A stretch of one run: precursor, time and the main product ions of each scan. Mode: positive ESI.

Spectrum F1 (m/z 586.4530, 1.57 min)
(569.036 10.3)
(568.009 17.4)
(542.190 10.4)
(406.154 12.6)
(376.772 12.2)
(353.880 100.0)
(352.881 10.7)
(351.909 25.2)
(333.913 11.9)
(305.959 8.3)

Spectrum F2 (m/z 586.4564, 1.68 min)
(569.181 18.1)
(568.160 21.9)
(567.981 54.9)
(431.897 17.2)
(406.009 24.0)
(362.167 21.2)
(351.916 100.0)
(280.110 19.2)
(233.085 17.9)
(220.897 18.8)

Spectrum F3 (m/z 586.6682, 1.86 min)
(568.125 23.3)
(567.956 23.3)
(567.614 36.4)
(555.143 17.5)
(439.865 20.6)
(377.224 19.1)
(354.010 51.5)
(353.829 100.0)
(351.889 49.9)
(334.106 17.5)

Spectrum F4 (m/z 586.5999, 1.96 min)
(568.026 25.9)
(567.805 13.7)
(372.856 18.9)
(372.428 14.1)
(353.871 83.0)
(352.794 24.3)
(351.841 100.0)
(351.239 16.0)
(333.990 17.3)
(239.303 16.4)

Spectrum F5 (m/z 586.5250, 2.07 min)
(568.298 21.1)
(568.099 100.0)
(567.213 17.0)
(374.651 15.7)
(373.793 18.9)
(354.000 25.0)
(353.822 88.0)
(353.003 19.2)
(351.806 78.8)
(351.041 20.5)

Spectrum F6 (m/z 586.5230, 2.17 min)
(569.124 81.1)
(568.040 36.9)
(539.971 31.5)
(522.077 29.2)
(405.904 48.1)
(354.066 28.7)
(353.863 100.0)
(351.856 76.4)
(338.085 42.4)
(333.937 36.2)

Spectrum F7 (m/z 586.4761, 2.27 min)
(568.093 100.0)
(511.990 13.2)
(407.856 19.3)
(406.344 19.6)
(405.733 26.5)
(373.115 18.7)
(353.817 62.5)
(352.944 26.9)
(351.947 64.6)
(305.909 14.1)

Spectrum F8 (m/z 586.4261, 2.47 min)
(573.031 25.5)
(568.166 37.1)
(567.932 28.3)
(566.858 19.6)
(405.966 45.1)
(353.894 100.0)
(351.855 80.7)
(350.951 21.0)
(297.337 19.7)
(295.781 23.6)

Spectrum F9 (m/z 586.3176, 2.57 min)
(569.148 19.3)
(568.050 78.0)
(542.171 24.1)
(540.079 37.8)
(523.134 20.5)
(521.960 20.6)
(353.853 68.3)
(351.871 100.0)
(287.843 24.7)
(266.086 24.6)

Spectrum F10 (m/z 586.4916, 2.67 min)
(568.993 43.7)
(568.135 84.4)
(567.805 23.4)
(554.178 14.1)
(457.895 14.9)
(353.862 100.0)
(351.913 56.4)
(334.897 13.6)
(333.991 18.0)
(211.772 12.9)

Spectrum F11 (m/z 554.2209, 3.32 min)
(536.916 5.1)
(535.909 9.2)
(497.864 5.5)
(496.834 23.2)
(495.834 100.0)
(491.875 7.0)
(477.819 6.0)
(438.791 5.0)
(437.773 15.9)
(433.789 4.6)

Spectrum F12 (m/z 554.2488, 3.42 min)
(537.942 27.6)
(536.866 10.5)
(497.926 33.1)
(496.866 18.1)
(496.117 10.0)
(495.832 100.0)
(493.741 14.5)
(477.816 20.7)
(439.740 19.6)
(339.967 11.8)

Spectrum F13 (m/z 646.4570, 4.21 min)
(629.188 47.1)
(628.077 79.7)
(627.118 42.6)
(519.901 27.4)
(475.923 27.7)
(349.912 100.0)
(334.857 51.7)
(333.895 53.5)
(319.848 58.9)
(287.979 28.5)

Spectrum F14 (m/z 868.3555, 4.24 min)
(866.433 43.0)
(852.444 14.5)
(851.408 37.9)
(850.604 9.5)
(850.455 100.0)
(724.304 13.5)
(723.330 13.4)
(722.330 32.5)
(633.284 8.8)
(414.042 10.2)

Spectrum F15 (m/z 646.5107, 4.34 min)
(629.959 44.1)
(629.101 99.0)
(628.185 100.0)
(627.992 49.9)
(611.045 48.7)
(610.066 55.2)
(601.113 44.8)
(349.891 61.9)
(331.892 72.8)
(305.894 50.4)

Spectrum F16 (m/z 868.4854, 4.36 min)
(866.498 100.0)
(852.422 21.1)
(851.476 37.8)
(850.568 51.6)
(850.175 12.7)
(723.437 22.4)
(722.429 28.3)
(584.039 29.2)
(537.946 15.5)
(398.180 10.3)

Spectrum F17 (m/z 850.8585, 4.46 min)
(833.246 8.3)
(706.404 27.7)
(705.548 30.1)
(705.339 100.0)
(704.556 19.3)
(704.321 87.2)
(559.147 12.0)
(551.961 10.8)
(396.139 13.6)
(276.022 11.1)

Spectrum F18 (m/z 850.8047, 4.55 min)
(848.512 55.0)
(831.155 66.7)
(801.584 45.6)
(705.384 82.2)
(704.393 99.9)
(616.207 100.0)
(568.022 49.6)
(566.586 44.7)
(335.918 51.8)
(333.971 60.0)

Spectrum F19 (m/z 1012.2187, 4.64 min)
(1010.522 77.6)
(995.527 29.2)
(994.527 53.8)
(992.550 34.6)
(869.493 51.2)
(868.513 100.0)
(867.515 31.7)
(866.552 40.6)
(850.516 56.0)
(750.451 21.4)

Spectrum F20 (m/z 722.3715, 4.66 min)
(720.361 22.2)
(659.091 5.2)
(578.203 7.1)
(577.276 37.4)
(576.428 8.8)
(576.249 100.0)
(415.144 8.0)
(414.131 41.8)
(413.092 5.4)
(397.129 4.1)

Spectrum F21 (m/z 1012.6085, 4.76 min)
(995.515 28.7)
(994.530 55.7)
(869.479 55.2)
(868.495 100.0)
(852.519 17.8)
(851.486 33.6)
(850.507 60.4)
(780.458 25.0)
(750.426 23.9)
(722.383 21.5)

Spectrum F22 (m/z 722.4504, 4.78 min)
(705.451 13.1)
(704.410 16.5)
(578.205 11.1)
(577.243 40.5)
(576.478 15.9)
(576.251 100.0)
(415.101 6.1)
(414.132 57.3)
(396.090 15.0)
(378.074 16.9)

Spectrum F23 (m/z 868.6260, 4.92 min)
(866.491 100.0)
(851.462 35.7)
(850.469 79.6)
(849.450 18.6)
(724.359 21.4)
(723.379 87.8)
(722.340 85.5)
(706.389 22.0)
(414.181 27.8)
(398.172 33.0)

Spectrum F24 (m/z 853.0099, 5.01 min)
(709.510 4.0)
(708.436 20.0)
(707.401 69.7)
(706.452 100.0)
(561.280 2.2)
(560.320 2.7)
(400.185 3.1)
(399.193 11.0)
(398.191 25.3)
(380.215 3.6)

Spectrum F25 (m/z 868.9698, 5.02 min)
(850.395 13.1)
(724.395 27.2)
(723.411 54.2)
(722.383 86.9)
(708.305 18.6)
(707.418 73.8)
(706.375 100.0)
(399.234 10.0)
(399.079 12.4)
(398.162 81.3)

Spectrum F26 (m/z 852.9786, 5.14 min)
(851.435 8.1)
(850.537 10.4)
(708.383 27.1)
(707.377 88.8)
(706.396 100.0)
(689.424 3.3)
(561.351 4.3)
(560.306 4.2)
(399.180 8.1)
(398.201 25.4)

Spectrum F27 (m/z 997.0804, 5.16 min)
(979.522 23.5)
(978.559 33.9)
(853.499 47.5)
(852.517 100.0)
(835.511 37.9)
(834.508 64.1)
(765.466 16.4)
(764.452 39.0)
(734.434 12.6)
(706.458 16.2)

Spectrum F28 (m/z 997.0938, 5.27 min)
(979.542 22.9)
(978.598 36.0)
(853.475 68.4)
(852.508 100.0)
(835.479 34.3)
(834.506 64.0)
(765.438 18.3)
(764.483 31.3)
(734.422 17.5)
(706.406 18.8)

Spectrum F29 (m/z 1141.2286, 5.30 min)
(1123.601 17.8)
(1122.637 30.8)
(998.578 20.3)
(997.553 66.5)
(996.627 100.0)
(994.696 10.0)
(979.552 20.7)
(978.571 33.2)
(908.529 15.4)
(878.514 10.2)

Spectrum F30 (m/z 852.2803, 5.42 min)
(850.451 26.9)
(832.498 6.0)
(708.369 16.1)
(707.377 48.7)
(706.409 100.0)
(688.219 4.9)
(560.275 4.7)
(399.141 7.3)
(398.159 18.3)
(380.141 4.6)

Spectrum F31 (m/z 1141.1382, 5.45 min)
(1123.623 16.3)
(1122.606 27.5)
(998.506 19.0)
(997.539 66.9)
(996.611 100.0)
(994.683 9.2)
(979.534 13.8)
(978.597 29.0)
(909.555 8.7)
(908.543 16.7)

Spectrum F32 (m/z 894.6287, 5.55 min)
(615.106 25.4)
(614.110 100.0)
(597.117 17.0)
(596.094 64.9)
(579.116 14.9)
(578.086 56.1)
(334.899 12.3)
(333.896 72.7)
(317.926 23.9)
(315.852 12.7)

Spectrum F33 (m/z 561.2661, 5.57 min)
(280.951 68.6)
(280.240 13.6)
(262.988 73.2)
(245.007 100.0)
(217.046 10.9)
(209.053 18.4)
(199.018 87.5)
(184.995 18.3)
(171.042 10.6)
(163.100 20.5)

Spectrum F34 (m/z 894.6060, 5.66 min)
(615.102 28.7)
(614.105 100.0)
(612.165 7.2)
(597.121 10.2)
(596.098 26.2)
(579.108 11.9)
(578.064 18.2)
(334.978 7.8)
(333.892 39.5)
(317.873 20.9)

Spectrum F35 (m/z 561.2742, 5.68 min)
(281.946 8.9)
(280.962 89.9)
(262.991 50.1)
(246.032 13.6)
(245.012 100.0)
(227.062 28.5)
(217.049 18.5)
(199.054 66.5)
(185.081 23.8)
(171.049 8.3)

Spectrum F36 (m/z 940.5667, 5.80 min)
(895.290 37.6)
(894.344 100.0)
(893.423 9.8)
(892.371 8.8)
(661.151 10.6)
(660.151 44.3)
(615.150 13.7)
(614.166 41.2)
(612.141 4.4)
(596.172 6.6)

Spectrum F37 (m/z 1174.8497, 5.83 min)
(896.306 6.2)
(895.260 45.9)
(894.314 100.0)
(893.378 17.5)
(893.100 8.7)
(892.425 26.7)
(615.080 19.5)
(614.131 48.1)
(612.180 6.3)
(596.118 8.9)

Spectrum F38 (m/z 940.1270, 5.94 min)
(894.296 76.5)
(893.254 34.0)
(892.321 79.3)
(661.129 34.4)
(660.120 100.0)
(658.132 17.4)
(615.144 23.1)
(614.133 89.8)
(613.168 25.6)
(612.139 17.5)

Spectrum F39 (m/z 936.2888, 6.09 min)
(918.325 38.2)
(899.390 46.7)
(890.210 100.0)
(749.334 35.0)
(658.097 76.1)
(656.175 34.7)
(613.144 46.9)
(612.043 81.2)
(333.959 38.6)
(331.872 45.7)

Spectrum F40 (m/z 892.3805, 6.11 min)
(875.439 12.6)
(614.076 35.6)
(613.119 45.9)
(612.078 100.0)
(611.297 30.7)
(610.961 13.7)
(610.129 12.1)
(609.917 13.9)
(333.877 30.5)
(331.915 22.7)

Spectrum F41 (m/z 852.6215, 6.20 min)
(834.276 14.3)
(832.958 21.8)
(815.241 14.7)
(782.709 12.2)
(708.485 16.7)
(707.455 60.7)
(706.342 100.0)
(428.991 12.2)
(399.087 14.0)
(398.096 34.0)

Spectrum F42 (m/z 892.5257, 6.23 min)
(614.151 18.1)
(613.106 52.3)
(612.834 13.6)
(612.078 100.0)
(611.124 62.2)
(610.127 31.4)
(595.133 14.8)
(594.149 21.0)
(453.985 15.8)
(317.939 15.1)

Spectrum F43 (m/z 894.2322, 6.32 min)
(615.073 24.5)
(614.664 4.9)
(614.091 100.0)
(613.167 5.8)
(612.159 11.5)
(597.071 3.6)
(596.032 6.8)
(334.891 2.6)
(333.921 5.1)
(317.873 4.0)

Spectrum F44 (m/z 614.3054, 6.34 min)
(597.208 36.5)
(596.026 51.7)
(586.065 28.6)
(569.208 38.7)
(568.047 74.4)
(335.972 27.5)
(334.923 49.8)
(333.859 100.0)
(317.884 62.7)
(315.819 26.7)

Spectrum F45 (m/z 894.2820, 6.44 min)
(874.540 27.8)
(865.785 19.3)
(848.148 25.7)
(748.960 18.0)
(748.265 22.8)
(614.150 100.0)
(612.975 18.8)
(597.087 29.6)
(357.928 21.8)
(333.936 35.3)

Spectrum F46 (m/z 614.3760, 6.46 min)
(595.010 41.5)
(587.209 50.5)
(568.071 58.1)
(567.104 46.0)
(481.522 37.9)
(379.871 39.6)
(353.400 43.1)
(333.899 100.0)
(305.741 34.4)
(219.897 34.5)

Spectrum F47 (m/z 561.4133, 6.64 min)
(281.000 80.2)
(280.704 43.6)
(262.948 48.4)
(245.008 75.8)
(226.958 21.9)
(217.001 13.3)
(209.018 13.0)
(200.081 19.9)
(199.049 100.0)
(163.013 21.2)

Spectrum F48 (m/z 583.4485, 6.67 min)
(554.096 8.8)
(543.209 8.7)
(499.905 8.4)
(492.053 7.8)
(466.924 7.7)
(442.178 8.8)
(426.834 10.4)
(331.886 7.6)
(303.839 13.9)
(302.948 100.0)

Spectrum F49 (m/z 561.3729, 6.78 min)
(544.032 58.5)
(542.242 76.7)
(527.085 78.7)
(526.022 67.4)
(489.084 100.0)
(477.928 54.8)
(398.116 70.1)
(378.022 58.8)
(360.212 89.6)
(198.900 74.4)

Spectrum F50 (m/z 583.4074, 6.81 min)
(567.126 69.0)
(565.151 64.2)
(547.030 69.3)
(501.115 60.8)
(499.803 72.3)
(402.993 100.0)
(347.928 51.7)
(331.866 63.0)
(312.897 64.9)
(302.991 51.2)

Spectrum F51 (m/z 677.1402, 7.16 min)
(659.912 32.1)
(659.213 49.4)
(658.116 33.8)
(640.012 47.2)
(639.161 25.3)
(617.210 33.3)
(348.979 100.0)
(346.897 49.2)
(345.895 24.9)
(308.820 24.0)

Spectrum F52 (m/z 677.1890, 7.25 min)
(659.183 72.6)
(657.440 52.9)
(590.151 29.4)
(588.121 32.7)
(586.147 36.5)
(534.491 28.2)
(404.022 28.5)
(350.784 100.0)
(348.696 63.0)
(212.866 28.5)

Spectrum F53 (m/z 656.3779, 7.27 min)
(638.324 100.0)
(637.297 45.8)
(541.915 47.7)
(425.053 49.1)
(394.820 77.4)
(393.894 47.8)
(375.815 52.1)
(328.826 92.8)
(314.742 52.0)
(269.930 52.4)

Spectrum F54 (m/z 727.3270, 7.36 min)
(709.269 11.6)
(682.302 12.7)
(628.171 13.2)
(477.107 10.1)
(458.804 10.5)
(447.900 15.9)
(447.024 100.0)
(445.744 14.0)
(365.928 8.7)
(286.022 9.3)

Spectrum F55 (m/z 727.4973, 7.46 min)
(710.200 100.0)
(709.209 71.4)
(708.265 94.0)
(645.053 59.8)
(593.126 49.6)
(583.166 52.9)
(566.147 49.1)
(510.928 54.7)
(478.107 93.0)
(445.928 58.6)

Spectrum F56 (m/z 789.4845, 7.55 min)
(771.337 7.0)
(659.190 26.6)
(658.256 100.0)
(600.240 9.5)
(560.125 18.6)
(559.169 93.2)
(457.133 7.3)
(447.003 6.8)
(445.941 18.7)
(332.983 5.3)

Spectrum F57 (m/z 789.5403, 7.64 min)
(770.125 18.9)
(732.105 21.1)
(659.263 37.9)
(658.231 100.0)
(565.780 28.5)
(560.037 32.1)
(559.413 19.3)
(559.063 65.0)
(338.147 18.3)
(336.300 21.3)

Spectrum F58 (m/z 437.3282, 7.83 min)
(406.785 11.8)
(304.038 20.3)
(303.872 17.1)
(302.947 100.0)
(284.991 5.2)
(245.897 4.5)
(234.116 4.6)
(206.959 6.7)
(205.084 7.3)
(169.991 3.9)

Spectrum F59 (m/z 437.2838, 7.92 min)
(403.115 30.4)
(345.084 30.8)
(341.080 89.4)
(340.839 24.1)
(303.974 94.5)
(302.889 100.0)
(283.024 50.5)
(282.875 54.0)
(198.062 57.1)
(172.928 91.0)

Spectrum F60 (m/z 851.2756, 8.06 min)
(833.282 15.3)
(832.363 11.3)
(815.522 7.1)
(814.243 9.6)
(805.092 11.1)
(706.333 18.8)
(625.772 7.1)
(437.956 15.2)
(437.047 100.0)
(308.998 12.5)

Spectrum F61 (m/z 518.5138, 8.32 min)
(502.303 11.0)
(501.098 18.3)
(500.104 100.0)
(480.679 9.6)
(463.899 11.9)
(463.115 6.6)
(462.865 9.1)
(317.053 6.6)
(276.772 7.4)
(183.940 93.8)

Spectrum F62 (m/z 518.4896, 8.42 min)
(501.152 25.4)
(500.106 100.0)
(473.959 7.1)
(463.944 16.6)
(457.084 9.8)
(430.897 9.5)
(387.022 7.9)
(318.991 10.2)
(219.907 10.4)
(184.028 29.7)

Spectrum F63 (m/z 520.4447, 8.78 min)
(503.166 18.4)
(502.154 74.2)
(184.943 4.6)
(183.952 100.0)

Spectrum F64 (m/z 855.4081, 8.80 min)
(853.549 80.2)
(838.296 30.8)
(836.442 65.0)
(731.144 23.7)
(730.114 25.0)
(620.080 47.5)
(619.112 100.0)
(618.126 39.4)
(617.112 40.1)
(396.053 27.2)

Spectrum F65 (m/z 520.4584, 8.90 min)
(504.151 6.9)
(503.246 33.4)
(502.901 8.5)
(502.152 65.1)
(475.153 5.9)
(381.084 7.2)
(284.959 5.4)
(278.897 5.9)
(224.990 5.3)
(183.953 100.0)

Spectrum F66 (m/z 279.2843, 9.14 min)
(245.116 69.6)
(219.053 100.0)
(207.908 48.8)
(204.960 57.1)
(180.803 47.9)
(164.213 24.3)
(135.138 48.0)
(132.955 28.2)
(109.052 33.6)
(104.928 26.4)

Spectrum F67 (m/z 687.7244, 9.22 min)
(669.300 4.1)
(492.107 17.5)
(491.149 100.0)
(474.128 5.3)
(473.086 13.7)
(449.094 4.8)
(448.152 10.2)
(407.052 3.9)
(389.100 4.5)
(362.069 7.0)

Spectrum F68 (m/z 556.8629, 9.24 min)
(540.433 35.4)
(540.128 37.5)
(539.087 55.4)
(538.100 37.4)
(430.116 35.2)
(313.053 39.0)
(279.144 49.3)
(278.977 100.0)
(260.991 35.2)
(194.959 25.8)

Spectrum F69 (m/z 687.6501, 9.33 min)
(671.357 16.7)
(669.321 16.7)
(669.098 26.0)
(651.116 19.8)
(642.201 20.3)
(492.047 21.7)
(491.120 100.0)
(474.051 16.7)
(473.103 29.5)
(294.066 17.0)

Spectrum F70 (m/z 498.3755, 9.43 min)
(481.322 3.4)
(481.171 22.3)
(480.182 100.0)
(479.225 5.1)
(478.068 14.2)
(437.207 3.4)
(395.835 4.0)
(235.986 9.1)
(184.956 3.5)
(183.971 6.7)

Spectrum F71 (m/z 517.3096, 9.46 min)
(462.924 2.1)
(461.961 25.7)
(460.955 100.0)
(418.931 2.9)
(417.940 17.1)
(416.977 49.1)

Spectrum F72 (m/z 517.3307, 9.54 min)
(500.272 4.1)
(462.959 6.1)
(462.019 17.2)
(460.958 100.0)
(437.058 5.2)
(417.939 18.9)
(416.969 42.8)
(398.991 3.1)
(351.100 3.3)
(314.710 3.5)

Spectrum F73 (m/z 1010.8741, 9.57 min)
(994.525 27.7)
(994.093 25.6)
(991.023 22.7)
(964.161 22.7)
(962.030 27.9)
(936.491 21.9)
(927.787 31.6)
(517.072 100.0)
(472.866 24.3)
(416.903 27.3)

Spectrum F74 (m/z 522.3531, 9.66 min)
(505.246 20.5)
(504.191 100.0)
(489.303 2.1)
(477.281 3.9)
(440.109 2.8)
(438.883 7.2)
(364.944 4.4)
(314.932 5.1)
(244.071 2.6)
(183.923 38.3)

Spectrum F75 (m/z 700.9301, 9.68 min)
(684.521 10.7)
(683.588 46.7)
(682.593 100.0)
(682.182 7.2)
(681.112 8.2)
(665.599 6.8)
(664.532 7.2)
(647.152 5.5)
(646.493 6.3)
(282.195 5.6)

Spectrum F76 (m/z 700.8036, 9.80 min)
(684.551 6.0)
(683.563 40.4)
(682.592 100.0)
(681.642 3.6)
(665.664 3.6)
(664.511 14.0)
(647.421 3.7)
(646.463 6.7)
(529.184 3.8)
(282.164 10.3)

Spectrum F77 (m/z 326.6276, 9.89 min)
(186.241 16.4)
(186.077 100.0)

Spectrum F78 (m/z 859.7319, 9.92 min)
(841.483 23.6)
(778.164 24.6)
(775.444 27.5)
(774.342 58.1)
(773.404 100.0)
(611.194 26.0)
(595.192 38.0)
(507.209 28.4)
(463.051 25.2)
(396.939 45.9)

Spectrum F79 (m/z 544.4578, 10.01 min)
(529.073 9.4)
(411.148 14.4)
(394.157 11.1)
(393.131 13.2)
(378.125 29.7)
(377.131 100.0)
(267.016 5.5)
(214.954 7.0)
(189.076 6.2)
(174.973 9.1)

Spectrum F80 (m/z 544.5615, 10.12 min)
(529.160 100.0)
(528.080 29.3)
(525.122 21.8)
(511.178 17.2)
(489.148 12.7)
(412.117 11.6)
(402.991 23.9)
(378.115 16.2)
(377.126 38.7)
(175.084 10.1)

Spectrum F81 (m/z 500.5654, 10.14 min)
(483.232 35.6)
(482.195 100.0)
(418.928 2.8)
(302.021 5.0)
(290.990 14.2)
(259.022 19.8)
(235.967 5.3)
(216.928 12.2)
(170.053 11.2)
(143.989 4.5)

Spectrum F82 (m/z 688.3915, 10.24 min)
(671.522 32.8)
(669.401 39.8)
(668.728 74.5)
(668.544 100.0)
(651.273 61.2)
(643.272 35.1)
(641.398 45.5)
(503.103 78.9)
(332.241 50.0)
(232.053 37.0)

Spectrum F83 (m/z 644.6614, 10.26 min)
(630.053 39.3)
(607.053 48.5)
(498.022 41.3)
(484.003 43.8)
(483.397 77.7)
(459.150 91.9)
(372.972 100.0)
(357.960 51.3)
(318.107 67.7)
(311.022 43.2)

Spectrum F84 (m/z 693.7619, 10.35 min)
(676.347 83.1)
(675.368 100.0)
(674.273 39.6)
(657.210 64.8)
(642.210 51.2)
(599.460 43.0)
(573.086 41.8)
(470.272 35.0)
(409.933 39.7)
(407.084 32.0)

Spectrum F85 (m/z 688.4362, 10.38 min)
(671.385 95.7)
(670.754 34.4)
(670.313 37.0)
(668.625 100.0)
(641.270 32.3)
(605.538 47.1)
(605.081 27.6)
(503.040 33.3)
(451.205 29.4)
(234.868 24.4)

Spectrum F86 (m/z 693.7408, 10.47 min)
(676.330 57.6)
(649.147 68.9)
(630.084 62.4)
(614.335 61.0)
(574.303 56.3)
(549.036 62.8)
(517.123 71.0)
(429.979 67.1)
(410.065 100.0)
(381.996 97.7)

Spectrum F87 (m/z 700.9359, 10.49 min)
(685.259 6.2)
(684.620 9.4)
(683.586 44.5)
(682.615 100.0)
(681.371 4.1)
(666.656 3.0)
(665.656 2.9)
(664.516 12.4)
(646.537 6.0)
(282.213 4.7)

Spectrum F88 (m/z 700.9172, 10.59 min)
(684.759 3.3)
(684.576 6.4)
(683.607 45.7)
(682.577 100.0)
(665.528 6.7)
(664.957 4.2)
(664.590 14.1)
(628.662 3.5)
(400.183 4.7)
(282.153 5.2)

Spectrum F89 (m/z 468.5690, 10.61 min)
(450.056 2.9)
(394.162 3.1)
(369.144 26.9)
(368.191 100.0)
(329.303 2.8)
(327.991 2.9)
(326.216 6.5)
(313.215 3.4)
(312.183 10.3)
(311.210 24.3)

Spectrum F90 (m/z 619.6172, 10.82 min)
(602.366 27.8)
(600.186 40.1)
(582.200 82.5)
(536.085 38.0)
(499.102 33.2)
(491.034 50.4)
(436.986 100.0)
(340.959 36.7)
(340.085 21.9)
(243.084 21.6)

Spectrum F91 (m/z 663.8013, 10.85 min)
(645.341 47.9)
(607.294 100.0)
(581.201 43.9)
(578.334 39.9)
(551.101 79.6)
(523.496 56.1)
(495.218 48.8)
(481.002 59.8)
(353.931 44.5)
(300.990 49.7)

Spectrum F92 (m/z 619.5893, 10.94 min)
(603.365 39.0)
(602.667 57.0)
(571.115 100.0)
(537.084 64.8)
(535.294 67.1)
(491.241 54.5)
(448.992 62.3)
(437.122 63.7)
(362.022 41.3)
(305.116 58.0)

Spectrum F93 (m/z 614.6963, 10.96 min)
(597.236 100.0)
(596.252 44.2)
(537.024 49.7)
(457.143 49.4)
(454.147 37.4)
(431.053 37.1)
(429.073 48.2)
(414.943 75.5)
(335.007 52.4)
(327.178 49.4)

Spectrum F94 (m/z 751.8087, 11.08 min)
(735.435 42.9)
(734.279 40.6)
(693.290 100.0)
(692.274 49.7)
(692.077 40.9)
(636.182 48.3)
(631.428 38.2)
(512.398 49.1)
(439.116 38.1)
(377.108 69.8)

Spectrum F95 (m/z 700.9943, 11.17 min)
(684.655 7.1)
(684.469 6.0)
(683.606 41.0)
(682.597 100.0)
(665.508 4.4)
(664.516 13.1)
(647.488 3.1)
(646.621 5.3)
(634.671 2.4)
(282.130 3.4)

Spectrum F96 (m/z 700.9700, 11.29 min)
(684.661 8.9)
(683.609 41.7)
(682.604 100.0)
(665.612 4.8)
(664.612 14.7)
(647.549 3.4)
(646.472 5.3)
(503.123 3.1)
(283.103 2.1)
(282.214 4.1)

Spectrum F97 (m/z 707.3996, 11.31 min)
(705.491 50.2)
(663.053 17.0)
(628.334 14.5)
(624.262 14.9)
(604.229 15.1)
(589.198 14.2)
(588.357 29.8)
(587.276 100.0)
(483.067 14.8)
(229.773 16.9)

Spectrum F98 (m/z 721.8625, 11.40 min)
(711.772 30.4)
(705.406 37.1)
(704.465 57.6)
(661.241 41.8)
(640.305 100.0)
(526.070 39.5)
(525.182 83.8)
(524.293 33.4)
(408.207 28.6)
(331.897 36.2)

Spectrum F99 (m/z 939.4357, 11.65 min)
(921.604 8.0)
(920.711 4.8)
(919.724 7.8)
(808.585 3.9)
(657.362 7.8)
(656.423 7.6)
(655.438 15.8)
(482.143 16.1)
(481.106 100.0)
(335.054 4.6)

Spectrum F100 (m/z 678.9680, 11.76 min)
(677.391 100.0)
(662.425 18.2)
(661.308 12.8)
(660.730 14.3)
(647.403 22.3)
(597.179 12.5)
(579.178 18.8)
(417.872 14.8)
(410.059 16.0)
(276.116 19.7)

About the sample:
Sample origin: Fungi
Instrument: amaZon X
Preparation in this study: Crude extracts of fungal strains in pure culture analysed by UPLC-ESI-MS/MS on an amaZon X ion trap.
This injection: setting: root endosphere isolate; material: crude extract of pure fungal culture; method: UPLC-ESI-MS/MS, amaZon X
Title: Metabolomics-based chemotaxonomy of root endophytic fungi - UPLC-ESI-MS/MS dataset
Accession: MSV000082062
